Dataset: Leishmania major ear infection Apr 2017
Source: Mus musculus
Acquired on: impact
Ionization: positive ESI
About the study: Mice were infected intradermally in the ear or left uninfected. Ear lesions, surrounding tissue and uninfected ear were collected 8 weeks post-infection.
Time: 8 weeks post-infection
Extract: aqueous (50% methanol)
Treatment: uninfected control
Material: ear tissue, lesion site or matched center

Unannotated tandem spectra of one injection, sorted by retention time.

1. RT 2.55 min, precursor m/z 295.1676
mz,intensity
79.0611,21
83.0570,10
84.0852,11
86.0123,5
86.9784,6
91.0517,5
93.0512,29
95.0649,22
95.0897,5
96.0661,7
97.0453,10
105.0501,9
110.0579,5
121.0461,100
122.0452,11
128.0751,5
137.0508,9
139.0558,93
140.0581,8
141.0758,10
151.0241,6
156.0150,5
158.0485,5
170.0631,6
186.0516,6
202.1123,7
214.0290,5
295.1639,22

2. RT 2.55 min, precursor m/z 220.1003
mz,intensity
74.9379,10
79.0607,71
80.0570,12
81.0444,15
81.0755,15
83.0488,10
84.9657,21
90.9558,10
92.9898,10
93.0779,15
96.9893,12
103.0594,18
105.0377,18
105.0765,100
107.0658,9
109.9850,10
115.0627,9
118.0682,14
125.1039,15
128.0676,20
129.0789,14
146.0562,11
155.0178,13
165.0116,15
168.0499,13
174.0974,24
196.1169,9
220.0981,29

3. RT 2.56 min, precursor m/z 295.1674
mz,intensity
79.0622,8
81.0392,6
82.9918,6
84.0502,7
88.0295,5
91.0604,9
93.0498,34
95.0682,11
95.0934,7
101.0308,6
107.0551,10
107.0897,5
120.0846,10
121.0459,51
123.0494,6
139.0555,100
139.1096,6
153.0692,6
159.0441,5
162.0767,9
165.9816,8
177.0748,7
178.0890,6
202.0096,6
205.1479,6
239.1364,6
247.1473,6
295.1702,43

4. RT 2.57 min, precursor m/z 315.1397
mz,intensity
80.0607,12
81.0792,16
84.0540,7
91.0605,9
95.0598,9
97.0174,12
102.0911,10
106.0712,8
108.0525,11
111.0849,8
112.0281,50
121.0440,9
124.0254,23
125.0213,9
138.0585,15
142.0361,18
156.0097,8
158.0000,12
159.0925,8
170.0303,100
176.1169,10
180.0864,9
181.0921,16
187.0608,8
226.0914,24
230.0978,8
255.1752,9
299.1163,10

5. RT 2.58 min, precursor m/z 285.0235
mz,intensity
80.0566,8
92.0565,100
93.0593,5
108.0511,68
110.0665,20
130.0217,7
156.0168,25
285.0255,10

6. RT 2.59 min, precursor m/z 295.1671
mz,intensity
74.9969,7
84.0858,13
92.0560,7
93.0525,26
95.0553,9
97.0463,13
98.0359,6
105.0468,8
119.0785,7
121.0173,7
121.0446,96
121.0938,7
123.0504,9
127.0434,10
134.0995,10
136.0652,19
139.0564,100
150.0411,6
153.0555,8
165.0320,9
178.0750,8
189.0108,10
203.0552,6
219.9574,7
250.9385,7
251.0009,13
281.0730,8
295.1712,52

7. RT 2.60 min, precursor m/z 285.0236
mz,intensity
80.0576,17
92.0565,100
108.0507,87
109.0531,7
110.0666,26
120.0637,4
130.0232,12
156.0170,38
285.0226,8

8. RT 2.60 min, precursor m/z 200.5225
mz,intensity
74.9461,19
81.0706,19
90.9602,33
93.0767,29
95.0235,16
109.0843,17
115.0407,17
120.0733,20
124.9534,17
125.0089,17
125.9710,31
131.9901,22
133.1063,18
135.0048,20
140.9624,30
158.9778,39
159.9891,16
163.9994,32
173.0089,24
174.9922,20
176.0176,16
176.0781,17
176.9906,100
177.0175,40
187.0007,18
189.0010,19
194.9960,79
196.0041,18

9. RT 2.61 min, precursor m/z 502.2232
mz,intensity
76.0286,62
79.0625,51
81.0409,43
81.0778,38
84.0522,100
84.0901,38
85.0469,18
86.1052,25
91.0609,28
93.0774,35
95.0666,22
103.0611,17
120.0826,23
129.0702,17
129.1090,26
130.0638,30
131.0901,21
149.0471,18
154.0549,21
162.0215,21
170.0336,56
170.1089,18
178.0376,28
200.0796,18
220.0867,21
223.9009,18
226.0966,26
308.0912,33

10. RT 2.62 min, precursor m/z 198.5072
mz,intensity
79.0033,12
89.0702,20
89.9490,12
91.0600,13
98.9663,21
100.9557,15
105.0493,12
114.9788,26
115.0081,12
116.9837,23
122.0273,18
125.9617,15
128.0277,18
128.0609,18
138.9660,12
153.9195,12
153.9576,25
158.0080,18
158.9765,43
169.0983,22
173.0017,32
174.9878,98
176.9857,100
177.0156,25
186.9977,39
191.0331,20
194.9976,55
196.0081,20

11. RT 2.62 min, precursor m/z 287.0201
mz,intensity
80.0422,6
80.0574,15
84.9666,5
85.0370,9
92.0561,100
93.0579,4
108.0499,86
110.0672,18
120.0618,10
130.0176,6
132.0211,6
156.0167,37
157.0187,4
166.0108,4
167.0395,6
176.1102,4
177.0115,7
215.1319,4
239.0051,5

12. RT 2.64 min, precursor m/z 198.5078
mz,intensity
79.0391,21
79.0595,20
81.0378,14
81.0769,28
86.9543,19
97.0213,15
97.0743,19
100.0293,14
107.0777,16
116.9816,17
125.0116,31
127.0374,21
136.0231,17
139.0119,15
140.9635,14
150.9762,19
151.0731,16
156.0021,15
156.9716,28
164.1686,21
173.0171,17
174.9919,67
176.9855,100
185.1029,15
187.0025,43
192.9812,33
193.9779,31
194.9955,44

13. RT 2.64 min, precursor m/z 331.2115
mz,intensity
81.0412,10
84.0495,15
86.0139,14
86.1025,10
92.0571,12
93.0665,9
95.0963,14
97.0141,9
97.0587,10
98.1037,11
105.0538,11
140.0373,10
158.0520,10
163.0255,10
166.9478,11
184.0782,17
198.0447,11
202.1139,10
212.0916,12
212.9560,11
216.9705,11
225.0693,11
267.0883,10
270.0375,11
295.0798,10
329.1018,9
329.1979,15
331.2135,100

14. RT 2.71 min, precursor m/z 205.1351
mz,intensity
74.9704,4
80.0512,4
84.9696,6
92.0559,5
105.0511,4
107.0536,5
108.0503,20
109.0566,6
113.0020,5
115.0145,6
117.0734,4
118.0695,6
131.0770,4
143.0036,3
154.9482,5
156.0143,7
170.0553,5
172.0550,5
174.9880,10
176.0953,5
178.0552,4
178.1236,28
179.1228,3
183.9612,8
186.9659,5
189.0112,3
193.0312,6
205.1347,100

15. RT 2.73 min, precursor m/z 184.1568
mz,intensity
85.0707,44
88.9993,12
91.0791,6
97.9748,14
99.1109,7
102.0999,15
103.0138,16
103.0607,6
105.0320,19
105.0473,8
111.0229,7
113.9734,10
115.0598,8
116.9802,28
119.0916,8
121.0683,6
122.0510,11
123.0190,8
129.0746,11
131.9806,6
133.9831,14
135.0488,7
143.0087,9
144.9891,10
156.1426,100
166.9660,13
170.0699,11
173.1074,7

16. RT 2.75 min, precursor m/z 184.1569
mz,intensity
74.9391,31
80.0555,27
83.0933,32
84.9652,35
85.0735,70
97.9762,30
102.0939,47
102.9655,27
103.9524,32
112.9755,32
114.0962,32
116.9783,67
117.9869,62
122.9736,24
131.9760,24
133.9895,52
136.9644,33
140.0754,37
142.9939,27
150.0079,30
150.9773,29
151.0337,25
151.9948,38
156.1447,100
156.9835,43
174.9866,41
177.9858,30
184.1550,92

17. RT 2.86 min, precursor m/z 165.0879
mz,intensity
79.0262,11
79.0499,9
83.9476,7
84.9677,100
92.0589,7
95.0156,40
100.0476,22
102.9778,7
109.0302,10
118.0771,7
120.0872,6
121.1082,9
122.0401,10
123.0989,7
138.9959,8
144.0507,7
146.0632,10
151.0754,4
152.9562,6
152.9962,13
155.0277,10

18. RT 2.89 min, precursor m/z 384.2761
mz,intensity
79.0612,31
85.0358,100
86.0389,15
93.0773,15
95.0927,9
98.0191,8
105.0623,9
107.0552,10
111.0804,9
114.0449,9
122.9837,9
124.9681,10
128.0664,14
129.0785,13
131.0912,17
133.0724,12
145.1093,17
155.0246,17
162.1403,9
171.0157,21
171.0537,9
173.0264,13
175.9903,16
190.9757,10
214.0452,9
278.9136,12
361.1781,9
384.2747,13

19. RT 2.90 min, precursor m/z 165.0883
mz,intensity
74.9387,7
77.0473,7
83.0564,7
84.9673,100
86.0130,32
88.0113,11
91.0656,13
94.0099,8
94.0705,6
95.0159,30
97.9929,7
100.9447,7
103.0155,9
103.0538,8
105.0569,10
108.9668,9
115.9696,9
116.9737,7
117.0751,7
119.0898,6
125.0176,9
128.0529,6
133.9870,12
137.0307,6
138.9611,6
142.0692,7
158.9754,4
159.0175,9

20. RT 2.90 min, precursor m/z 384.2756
mz,intensity
75.0636,7
81.0483,12
81.0762,7
85.0362,100
93.0774,16
95.0929,14
96.0995,14
97.0531,8
98.9880,9
107.0912,14
121.1055,8
140.9917,8
151.1163,13
155.0262,15
157.0328,8
172.9552,9
173.0748,10
174.0270,10
174.9575,9
184.0774,14
186.0795,7
214.0497,8
221.0823,10
227.0004,8
246.9109,8
269.1083,11
323.3868,9
337.0756,7

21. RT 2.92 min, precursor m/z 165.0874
mz,intensity
84.9674,100
85.0062,7
86.0114,11
94.0082,10
94.0725,14
95.0172,20
96.0044,11
100.0284,9
102.9760,17
103.0543,6
107.0697,9
121.0939,7
122.0389,16
124.0939,18
124.9817,8
132.9718,6
134.9846,10
138.9926,21
141.0109,5
142.9925,8
144.0040,17
152.9860,7
155.0418,10
155.9967,10
157.1076,11

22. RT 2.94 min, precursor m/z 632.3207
mz,intensity
76.0470,19
79.0605,21
81.0411,50
81.0766,28
83.0583,22
83.0932,25
84.0901,42
86.1043,23
93.0780,15
95.0913,23
97.1103,29
98.9912,17
99.0589,15
109.1077,100
110.1112,16
112.0890,15
119.0925,17
131.0893,21
139.1144,16
155.1119,32
157.0740,14
179.0551,17
184.0759,16
193.1289,63
237.1527,15
293.2107,52
307.2289,69
396.8839,15

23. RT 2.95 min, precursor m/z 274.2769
mz,intensity
81.0761,9
86.0129,5
88.0815,15
89.0833,5
91.0642,9
95.0904,6
102.0994,7
105.0770,5
116.9746,6
122.0361,5
132.9431,6
138.9626,5
154.0714,4
154.9426,5
155.0420,6
165.0251,6
173.0138,6
188.1422,5
191.0846,6
193.0174,6
194.9133,6
214.2254,5
234.9522,13
252.9186,4
256.2616,10
266.9604,6
269.0404,5
274.2775,100

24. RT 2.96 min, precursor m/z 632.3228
mz,intensity
81.0413,100
83.0550,63
84.0538,31
91.0596,41
93.0766,34
95.0540,27
95.0918,85
96.0604,26
97.1075,29
109.1081,94
110.0765,27
121.1094,37
135.1225,27
139.1177,30
145.0634,31
155.1121,58
157.1031,32
162.0271,29
173.1184,27
179.0311,26
179.0521,43
184.0771,42
193.1271,70
225.1506,40
275.2022,32
275.2221,32
293.2149,29
307.2296,60

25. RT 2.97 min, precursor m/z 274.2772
mz,intensity
84.9664,8
88.0826,3
91.0643,4
102.0968,7
117.0792,6
133.0163,4
134.9488,4
139.0073,5
140.0483,5
144.9940,4
157.0123,3
171.0070,5
173.0074,4
173.0342,5
180.9530,3
199.0651,4
202.0979,5
207.0400,5
212.2422,4
214.0689,4
214.9458,5
216.9414,3
234.9536,10
247.1043,4
250.0311,3
256.2649,18
257.2610,4
274.2771,100

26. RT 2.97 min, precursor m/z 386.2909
mz,intensity
81.0788,26
84.0637,13
84.9700,10
85.0354,100
93.0733,13
95.0908,13
124.0374,10
125.0766,12
128.0673,18
129.0774,13
145.0888,10
155.0079,29
155.0287,18
163.1606,10
171.0198,19
171.0919,11
194.9597,11
205.1275,11
212.1619,11
220.9312,12
286.8910,14
289.9124,11
296.2914,16
311.1238,10
335.3898,12
349.2459,10
371.1657,13
386.2928,44

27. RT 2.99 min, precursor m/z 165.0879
mz,intensity
84.9670,100
85.9976,13
86.0115,37
88.0042,16
91.0303,9
94.0729,17
95.0163,27
102.9768,29
103.0130,8
103.0323,9
104.0179,23
105.0094,8
105.0525,19
116.9160,10
116.9801,10
119.0816,9
120.0399,11
120.0850,8
120.9893,17
124.9794,9
133.0665,9
138.0253,8
140.9312,10
142.9925,10
144.9910,9
148.9948,11
150.9794,9
160.0836,13

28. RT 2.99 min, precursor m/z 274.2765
mz,intensity
88.0832,10
91.0580,11
104.1113,9
106.0928,9
117.0743,9
131.0897,14
141.0018,8
147.0745,9
149.0549,9
157.0148,14
161.0023,9
162.1237,10
172.9510,8
173.0118,14
181.0250,13
190.9689,10
203.9214,11
205.1159,11
219.0168,9
224.8811,8
226.0234,9
231.0796,8
234.9575,22
243.0576,8
252.9672,17
256.2646,21
257.9593,8
274.2770,100

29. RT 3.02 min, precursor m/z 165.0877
mz,intensity
77.0064,6
84.9666,100
86.0123,17
95.0153,47
96.0125,5
102.9763,9
103.0100,8
106.0509,5
110.0724,4
116.0373,6
118.9508,5
118.9736,4
120.0858,5
120.9846,5
121.0738,8
122.0660,9
130.0538,5
132.9629,6
133.9853,5
134.9466,5
134.9641,5
134.9801,5
144.0039,9
147.0356,4
151.0806,7
152.9975,10
157.0695,5
163.0339,8

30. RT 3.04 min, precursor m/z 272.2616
mz,intensity
79.0626,13
80.0654,8
81.0658,17
82.0728,40
83.0935,18
86.0887,8
91.0590,9
93.0633,7
93.0772,10
96.0925,13
97.1094,8
108.0864,10
116.9857,9
119.0673,13
138.0499,8
138.1326,8
149.0599,9
158.1219,7
168.9875,7
173.0939,9
184.0770,11
222.9335,9
224.2417,9
234.1919,7
236.2377,10
254.2492,100
255.2533,33
257.2805,7
